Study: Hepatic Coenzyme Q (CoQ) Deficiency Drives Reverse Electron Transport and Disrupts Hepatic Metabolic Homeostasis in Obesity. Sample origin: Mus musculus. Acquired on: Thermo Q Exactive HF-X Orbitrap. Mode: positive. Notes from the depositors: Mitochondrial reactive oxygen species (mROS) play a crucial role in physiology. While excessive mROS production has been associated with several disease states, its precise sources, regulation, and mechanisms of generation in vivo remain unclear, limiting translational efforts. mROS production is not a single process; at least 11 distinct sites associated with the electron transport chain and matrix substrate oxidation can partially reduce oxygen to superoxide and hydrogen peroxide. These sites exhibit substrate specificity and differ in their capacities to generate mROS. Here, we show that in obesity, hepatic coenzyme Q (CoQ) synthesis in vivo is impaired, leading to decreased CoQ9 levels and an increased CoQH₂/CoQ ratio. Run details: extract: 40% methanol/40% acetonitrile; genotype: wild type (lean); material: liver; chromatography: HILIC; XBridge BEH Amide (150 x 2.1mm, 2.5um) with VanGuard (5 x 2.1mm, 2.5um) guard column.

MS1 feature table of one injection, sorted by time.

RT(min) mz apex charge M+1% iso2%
9.29 106.087 3.3e4 - - -
9.29 233.067 2.1e4 - - -
9.29 110.097 1.9e4 - - -
9.29 302.974 1.6e4 - - -
9.29 230.056 1.6e4 - - -
9.31 371.037 1.5e5 - - -
9.31 208.074 5.9e4 - - -
9.31 197.107 2.8e4 - - -
9.31 188.593 2.6e4 - - -
9.31 315.087 2.5e4 - - -
9.31 292.127 2.4e4 - - -
9.33 633.009 5.8e4 - - -
9.33 605.010 4.4e4 - - -
9.33 626.991 2.7e4 - - -
9.33 274.972 2.4e4 - - -
9.33 282.048 1.9e4 - - -
9.33 290.085 1.7e4 - - -
9.33 195.073 1.7e4 - - -
9.36 281.049 2.2e5 - - -
9.36 422.036 1.9e5 1 9 -
9.36 346.041 1.3e5 - - -
9.36 112.051 1.1e5 - - -
9.36 611.027 1.0e5 1 15 -
9.36 263.038 7.5e4 - - -
9.36 288.088 6.8e4 - - -
9.36 426.992 5.1e4 - - -
9.36 261.077 3.8e4 - - -
9.36 307.033 3.5e4 - - -
9.36 252.078 2.9e4 - - -
9.36 297.023 2.6e4 - - -
9.36 431.166 2.0e4 - - -
9.36 359.026 1.9e4 - - -
9.36 292.983 1.7e4 - - -
9.38 284.053 6.0e4 - - -
9.41 289.072 4.2e4 - - -
9.41 156.042 3.6e4 - - -
9.41 134.045 3.0e4 - - -
9.41 527.159 2.4e4 - - -
9.41 308.091 1.8e4 - - -
9.46 218.985 7.4e4 - - -
